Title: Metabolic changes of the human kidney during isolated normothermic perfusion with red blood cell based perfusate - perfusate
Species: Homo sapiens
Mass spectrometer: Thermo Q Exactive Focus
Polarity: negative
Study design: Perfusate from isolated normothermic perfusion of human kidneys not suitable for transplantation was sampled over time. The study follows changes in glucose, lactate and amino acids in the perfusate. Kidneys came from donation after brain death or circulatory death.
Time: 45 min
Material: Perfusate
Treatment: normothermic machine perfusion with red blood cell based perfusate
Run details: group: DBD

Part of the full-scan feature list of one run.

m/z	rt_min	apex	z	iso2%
495.299	1.49	9.1e4	-	-
242.055	1.49	8.4e4	-	-
449.042	1.49	8.1e4	-	-
227.997	1.49	8.1e4	-	-
445.280	1.49	8.0e4	-	-
194.093	1.49	7.8e4	-	-
358.241	1.49	7.3e4	-	-
274.083	1.49	7.1e4	-	-
150.009	1.49	6.6e4	-	-
74.033	1.49	5.9e4	-	-
441.394	1.49	5.7e4	-	-
270.088	1.49	5.1e4	-	-
140.009	1.49	5.0e4	-	-
344.244	1.49	4.8e4	-	-
337.235	1.49	2.6e5	1	-
182.046	1.49	2.3e5	-	-
538.642	1.49	1.7e5	-	-
216.880	1.49	1.5e5	-	-
420.418	1.49	1.4e5	-	-
377.003	1.49	1.2e5	-	-
361.235	1.49	8.4e4	-	-
173.082	1.49	7.0e4	-	-
270.399	1.49	6.9e4	-	-
131.061	1.49	6.8e4	-	-
317.000	1.49	6.7e4	-	-
439.379	1.49	5.1e4	-	-
536.626	1.50	2.0e5	-	-
317.054	1.50	1.9e5	3	-
349.352	1.50	1.5e5	-	-
509.604	1.50	1.3e5	-	-
249.186	1.50	8.4e4	-	-
358.992	1.50	8.3e4	-	-
180.879	1.50	6.1e4	-	-
229.181	1.50	6.0e4	-	-
137.024	1.50	5.8e4	-	-
508.743	1.51	2.3e5	-	-
295.227	1.51	1.8e5	-	-
178.880	1.51	1.7e5	-	-
226.007	1.51	1.7e5	-	-
447.348	1.51	1.7e5	-	-
197.154	1.51	1.6e5	-	-
302.984	1.51	1.5e5	-	-
215.165	1.51	1.5e5	-	-
236.105	1.51	1.3e5	-	-
167.107	1.51	1.2e5	-	-
299.370	1.51	1.2e5	-	-
425.363	1.51	1.1e5	-	-
312.379	1.51	1.1e5	-	-
211.134	1.51	1.1e5	-	-
244.137	1.51	1.0e5	-	-
521.421	1.51	1.0e5	-	-
511.400	1.51	9.5e4	-	-
439.343	1.51	9.4e4	-	-
183.102	1.51	9.4e4	-	-
195.139	1.51	9.4e4	-	-
143.071	1.51	8.9e4	-	-
188.986	1.51	8.6e4	-	-
287.222	1.51	8.0e4	-	-
541.456	1.51	7.8e4	-	-
483.368	1.51	7.4e4	-	-
155.108	1.51	7.1e4	-	-
249.150	1.51	6.8e4	-	-
185.082	1.51	6.7e4	-	-
116.071	1.51	6.6e4	-	-
303.145	1.51	6.4e4	-	-
285.028	1.51	5.3e4	-	-
159.066	1.51	4.8e4	-	-
243.124	1.51	4.8e4	-	-
249.113	1.51	2.6e5	-	-
248.080	1.51	2.5e5	-	-
539.431	1.51	2.4e5	1	-
370.169	1.51	2.4e5	-	-
201.149	1.51	2.3e5	-	-
445.332	1.51	2.2e5	1	-
309.172	1.51	2.1e5	-	-
241.181	1.51	2.0e5	-	-
465.358	1.51	1.8e5	-	-
537.416	1.51	1.8e5	-	-
239.165	1.51	1.7e5	-	-
311.223	1.51	1.6e5	-	-
243.196	1.51	1.6e5	-	-
287.081	1.51	1.5e5	-	-
145.050	1.51	1.5e5	-	-
183.139	1.51	1.5e5	-	-
495.406	1.51	1.4e5	-	-
449.364	1.51	1.3e5	-	-
493.389	1.51	1.3e5	-	-
130.059	1.51	1.3e5	-	-
221.154	1.51	1.2e5	-	-
222.315	1.51	1.2e5	-	-
463.342	1.51	1.1e5	-	-
447.134	1.51	1.1e5	-	-
575.467	1.51	1.1e5	-	-
591.462	1.51	1.1e5	-	-
254.622	1.51	1.0e5	-	-
519.405	1.51	1.0e5	-	-
250.343	1.51	9.3e4	-	-
491.374	1.51	9.3e4	-	-
517.389	1.51	9.0e4	-	-
221.082	1.51	8.7e4	-	-
343.212	1.51	8.5e4	-	-
577.483	1.51	8.5e4	-	-
437.327	1.51	6.9e4	-	-
173.072	1.51	6.8e4	-	-
302.143	1.51	6.7e4	-	-
263.319	1.51	6.6e4	-	-
205.123	1.51	6.5e4	-	-
306.013	1.51	6.5e4	-	-
433.165	1.51	6.4e4	-	-
113.926	1.51	6.3e4	-	-
217.144	1.51	6.0e4	-	-
283.191	1.51	6.0e4	-	-
283.155	1.51	5.1e4	-	-
429.300	1.51	5.1e4	-	-
183.015	1.52	1.4e5	-	-
75.009	1.52	1.1e5	-	-
256.192	1.52	6.8e4	-	-
150.056	1.52	7.9e4	-	-
308.060	1.53	8.2e4	-	-
354.163	1.53	7.7e4	-	-
168.050	1.53	6.1e4	-	-
288.074	1.53	1.4e5	1	-
183.066	1.53	3.1e4	-	-
392.042	1.54	4.0e4	-	-
364.055	1.55	6.9e4	-	-
235.953	1.55	4.5e4	-	-
76.970	1.55	4.0e4	-	-
370.060	1.55	1.1e5	-	-
555.153	1.55	6.8e4	-	-
125.900	1.55	6.6e4	-	-
117.019	1.55	4.7e4	-	-
368.081	1.56	1.5e5	-	-
99.006	1.56	1.5e5	-	-
179.918	1.56	1.2e5	-	-
156.998	1.56	6.9e4	-	-
147.066	1.56	5.4e4	-	-
152.035	1.56	3.9e4	-	-
166.993	1.56	3.3e4	-	-
146.908	1.57	1.6e5	-	-
148.906	1.57	7.4e4	-	-
96.976	1.57	7.3e4	-	-
214.047	1.57	4.5e4	-	-
123.027	1.57	4.2e4	-	-
127.897	1.57	3.5e4	-	-
101.981	1.57	3.5e4	-	-
245.895	1.58	2.5e5	-	-
183.934	1.58	1.2e5	-	-
125.900	1.58	8.5e4	-	-
181.917	1.58	5.8e4	-	-
304.078	1.58	5.7e4	-	-
147.004	1.58	4.2e4	-	-
143.915	1.58	3.7e4	-	-
145.098	1.58	3.3e4	-	-
147.946	1.58	5.9e4	-	-
244.897	1.58	4.3e4	-	-
169.025	1.58	3.5e4	-	-
123.902	1.59	2.4e5	-	-
181.009	1.59	5.5e4	-	-
142.996	1.59	3.3e4	-	-
121.039	1.59	1.1e5	-	-
137.035	1.59	9.9e4	-	-
143.021	1.59	6.3e4	-	-
98.972	1.59	4.8e4	-	-
162.982	1.59	4.8e4	-	-
189.003	1.59	3.1e4	-	-
247.990	1.60	1.2e5	-	-
240.064	1.60	6.0e4	-	-
224.803	1.60	3.5e4	-	-
115.004	1.61	1.9e5	-	-
159.869	1.61	9.6e4	-	-
223.020	1.61	5.3e4	-	-
169.849	1.61	4.3e4	-	-
224.096	1.61	4.1e4	-	-
232.979	1.61	4.1e4	-	-
332.083	1.62	1.1e5	-	-
203.819	1.62	3.5e4	-	-
255.123	1.62	3.3e4	-	-
428.103	1.63	8.1e4	-	-
254.961	1.63	3.5e4	-	-
201.822	1.64	9.8e4	-	-
227.041	1.64	9.6e4	-	-
83.025	1.64	4.0e4	-	-
149.944	1.64	3.7e4	-	-
222.764	1.64	3.6e4	-	-
217.878	1.64	4.4e4	-	-
119.000	1.64	3.5e4	-	-
143.991	1.64	3.3e4	-	-
159.158	1.65	9.2e4	-	-
92.034	1.65	8.2e4	-	-
289.165	1.65	3.1e4	-	-
113.097	1.66	2.1e5	-	-
416.156	1.66	5.7e4	-	-
114.020	1.66	3.8e4	-	-
148.970	1.66	3.5e4	-	-
103.040	1.67	1.5e5	-	-
101.024	1.67	1.2e5	-	-
236.971	1.67	9.2e4	-	-
199.823	1.67	7.3e4	-	-
164.056	1.67	6.9e4	-	-
142.095	1.67	6.2e4	-	-
173.009	1.67	6.0e4	-	-
235.973	1.67	5.9e4	-	-
185.045	1.67	5.4e4	-	-
180.999	1.67	5.3e4	-	-
215.092	1.67	4.6e4	-	-
186.121	1.67	4.0e4	-	-
224.763	1.67	3.8e4	-	-
163.076	1.67	3.3e4	-	-
315.181	1.67	3.1e4	-	-
236.005	1.67	3.0e4	-	-
225.111	1.67	3.0e4	-	-
113.024	1.67	3.0e4	-	-
180.813	1.67	1.1e5	-	-
268.031	1.67	1.0e5	-	-
142.917	1.67	7.6e4	-	-
123.012	1.67	4.5e4	-	-
239.092	1.67	4.1e4	-	-
111.000	1.67	4.0e4	-	-
169.017	1.68	2.7e5	-	-
176.817	1.68	1.6e5	-	-
178.815	1.68	2.5e5	-	-
156.991	1.68	2.2e5	-	-
197.031	1.68	3.3e4	-	-
119.069	1.69	3.6e4	-	-
113.022	1.70	1.2e5	-	-
254.015	1.70	8.5e4	-	-
213.110	1.70	4.9e4	-	-
127.040	1.70	4.8e4	-	-
244.080	1.70	4.5e4	-	-
240.064	1.70	4.3e4	-	-
243.085	1.70	3.7e4	-	-
234.976	1.71	2.2e5	-	-
360.115	1.71	1.1e5	-	-
201.113	1.71	9.5e4	-	-
168.999	1.71	7.2e4	-	-
135.047	1.71	6.1e4	-	-
158.091	1.71	5.5e4	-	-
247.118	1.71	5.2e4	-	-
327.198	1.71	5.0e4	-	-
244.119	1.71	4.9e4	-	-
143.035	1.71	4.4e4	-	-
188.075	1.71	4.3e4	-	-
300.094	1.71	4.3e4	-	-
247.892	1.71	4.0e4	-	-
305.160	1.71	3.7e4	-	-
172.106	1.71	3.6e4	-	-
199.061	1.71	3.2e4	-	-
259.028	1.71	2.2e5	-	-
369.155	1.71	1.4e5	1	-
446.188	1.71	1.1e5	1	-
130.087	1.71	1.1e5	-	-
173.118	1.71	9.5e4	-	-
406.021	1.71	9.0e4	-	-
145.087	1.71	7.7e4	-	-
105.019	1.71	6.0e4	-	-
139.113	1.71	5.5e4	-	-
229.144	1.71	4.6e4	-	-
227.091	1.71	4.3e4	-	-
213.784	1.71	4.1e4	-	-
311.222	1.71	3.6e4	-	-
203.109	1.71	3.2e4	-	-
127.001	1.72	2.0e5	-	-
203.129	1.72	1.8e5	1	-
174.059	1.72	9.1e4	-	-
255.091	1.72	7.6e4	-	-
190.859	1.73	8.7e4	-	-
135.047	1.74	5.6e4	-	-
147.045	1.74	3.2e4	-	-
218.876	1.75	2.5e5	-	-
220.873	1.75	6.9e4	-	-
344.037	1.75	6.2e4	-	-
192.856	1.75	5.1e4	-	-
214.022	1.76	5.6e4	-	-
129.019	1.77	2.2e5	-	-
193.854	1.77	2.2e5	-	-
169.834	1.77	2.1e5	-	-
178.844	1.77	1.0e5	-	-
143.868	1.77	5.2e4	-	-
235.808	1.77	4.8e4	-	-
233.811	1.77	3.6e4	-	-
195.851	1.78	5.1e4	-	-
243.135	1.78	4.4e4	-	-
167.837	1.79	1.6e5	-	-
136.863	1.79	1.5e5	-	-
209.949	1.79	6.5e4	-	-
208.934	1.79	4.6e4	-	-
210.786	1.79	3.1e4	-	-
229.119	1.79	9.7e4	-	-
186.077	1.79	8.5e4	-	-
226.996	1.80	1.3e5	-	-
165.837	1.80	1.2e5	-	-
168.832	1.80	8.2e4	-	-
125.900	1.80	5.8e4	-	-
206.792	1.80	3.2e4	-	-
166.835	1.81	2.2e5	-	-
171.831	1.81	1.1e5	-	-
180.842	1.81	9.9e4	-	-
228.993	1.81	4.7e4	-	-
153.992	1.81	3.4e4	-	-
153.868	1.82	1.2e5	-	-
159.156	1.82	5.5e4	-	-
161.072	1.83	3.9e4	-	-
208.789	1.84	4.8e4	-	-
250.145	1.84	4.2e4	-	-
194.093	1.85	4.9e4	-	-
138.890	1.86	9.7e4	-	-
208.921	1.86	7.5e4	-	-
159.076	1.86	7.4e4	-	-
319.152	1.86	4.5e4	-	-
215.138	1.86	3.8e4	-	-
125.900	1.86	3.8e4	-	-
155.865	1.87	7.9e4	-	-
407.033	1.87	5.2e4	-	-
192.078	1.87	4.0e4	-	-
134.080	1.88	3.3e4	-	-
134.937	1.88	3.6e4	-	-
191.107	1.89	4.1e4	-	-
164.091	1.89	4.7e4	-	-
333.131	1.89	3.5e4	-	-
209.129	1.89	3.1e4	-	-
177.905	1.91	5.7e4	-	-
220.976	1.91	4.3e4	-	-
214.859	1.91	3.9e4	-	-
234.986	1.91	3.0e4	-	-
131.944	1.92	1.2e5	-	-
217.854	1.92	7.8e4	-	-
186.973	1.92	3.8e4	-	-
99.972	1.92	3.0e4	-	-
336.070	1.92	1.1e5	-	-
128.950	1.92	6.6e4	-	-
338.067	1.92	4.4e4	-	-
232.979	1.92	3.8e4	-	-
279.960	1.92	3.3e4	-	-
230.012	1.92	3.2e4	-	-
124.984	1.93	2.0e5	-	-
212.002	1.93	7.7e4	-	-
118.969	1.93	7.6e4	-	-
340.202	1.93	6.0e4	-	-
132.923	1.94	2.6e5	-	-
156.999	1.94	4.3e4	-	-
162.913	1.94	3.6e4	-	-
166.022	1.95	1.1e5	-	-
201.906	1.95	8.0e4	-	-
113.926	1.95	6.4e4	-	-
152.939	1.95	5.3e4	-	-
133.923	1.95	3.3e4	-	-
255.090	1.95	2.6e5	-	-
156.001	1.95	2.5e5	-	-
205.159	1.95	1.6e5	1	-
151.043	1.95	9.9e4	-	-
239.096	1.95	5.9e4	-	-
207.012	1.95	5.1e4	-	-
136.991	1.95	4.3e4	-	-
210.931	1.95	3.7e4	-	-
201.017	1.95	3.5e4	-	-
225.111	1.95	3.5e4	-	-
341.194	1.95	3.1e4	-	-
172.958	1.96	2.7e5	-	-
241.106	1.96	2.1e5	1	-
249.099	1.96	8.2e4	-	-
176.983	1.96	8.0e4	-	-
353.200	1.96	4.2e4	-	-
159.050	1.96	4.2e4	-	-
282.067	1.96	3.8e4	-	-
238.093	1.96	3.1e4	-	-
201.032	1.96	3.1e4	-	-
116.972	1.97	2.4e5	-	-
280.070	1.97	7.6e4	-	-
223.020	1.97	4.3e4	-	-
118.932	1.97	1.3e5	-	-
217.034	1.97	7.6e4	-	-
88.004	1.97	4.7e4	-	-
116.894	1.97	3.7e4	-	-
173.990	1.97	3.4e4	-	-
158.049	1.98	1.8e5	-	-
141.923	1.98	3.1e4	-	-
213.964	1.98	1.7e5	-	-
367.358	1.98	1.6e5	-	-
199.064	1.98	6.6e4	-	-
194.049	1.98	5.3e4	-	-
209.933	1.98	4.1e4	-	-
76.970	1.98	3.8e4	-	-
229.020	1.98	3.4e4	-	-
193.087	1.98	3.2e4	-	-
309.280	1.99	1.1e5	-	-
363.251	1.99	9.9e4	-	-
171.012	1.99	7.8e4	-	-
143.023	1.99	5.5e4	-	-
185.049	1.99	4.8e4	-	-
119.976	1.99	3.7e4	-	-
365.267	1.99	1.8e5	1	-
339.208	1.99	8.9e4	-	-
395.389	1.99	7.4e4	-	-
180.033	1.99	7.0e4	-	-
339.326	1.99	6.9e4	-	-
381.373	1.99	6.2e4	-	-
301.217	1.99	5.6e4	-	-
99.926	1.99	5.3e4	-	-
295.264	1.99	5.3e4	-	-
341.205	1.99	5.1e4	-	-
